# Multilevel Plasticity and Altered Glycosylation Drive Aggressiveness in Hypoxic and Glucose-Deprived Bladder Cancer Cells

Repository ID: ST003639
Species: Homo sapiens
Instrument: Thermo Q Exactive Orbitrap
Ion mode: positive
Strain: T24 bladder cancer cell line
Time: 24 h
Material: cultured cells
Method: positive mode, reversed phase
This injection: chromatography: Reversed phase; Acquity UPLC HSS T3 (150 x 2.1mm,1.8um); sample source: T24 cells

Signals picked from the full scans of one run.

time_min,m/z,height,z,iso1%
9.68,199.169,2.2e5,-,-
9.68,482.405,2.1e5,1,31
9.68,438.379,2.1e5,1,24
9.68,111.117,1.8e5,-,-
9.68,526.431,1.7e5,1,31
9.68,394.353,1.5e5,-,-
9.68,526.534,1.2e5,-,-
9.68,386.363,1.0e5,-,-
9.68,287.221,9.6e4,-,-
9.68,466.329,8.3e4,-,-
9.68,509.492,6.1e4,-,-
9.68,377.326,5.3e4,-,-
9.68,149.018,5.3e4,-,-
9.68,306.300,5.0e4,-,-
9.70,380.337,3.2e5,-,-
9.70,292.284,2.9e5,-,-
9.70,319.284,2.4e5,-,-
9.70,297.240,1.9e5,-,-
9.70,350.326,1.3e5,-,-
9.70,363.310,1.0e5,-,-
9.70,311.256,3.7e4,-,-
9.72,175.081,4.3e4,-,-
9.72,770.601,3.8e4,-,-
9.74,782.566,1.6e5,-,-
9.74,135.980,9.9e4,-,-
9.74,560.518,8.4e4,-,-
9.74,214.126,5.9e4,-,-
9.74,513.522,4.2e4,-,-
9.77,289.273,8.1e4,-,-
9.77,124.076,4.0e4,-,-
9.79,161.107,6.4e4,-,-
9.79,185.115,5.0e4,-,-
9.79,549.524,4.6e4,-,-
9.79,725.556,4.3e4,-,-
9.81,534.503,1.4e5,-,-
9.81,385.288,1.0e5,-,-
9.81,184.073,1.0e5,-,-
9.81,352.306,7.8e4,-,-
9.81,81.394,7.1e4,-,-
9.81,511.507,5.5e4,-,-
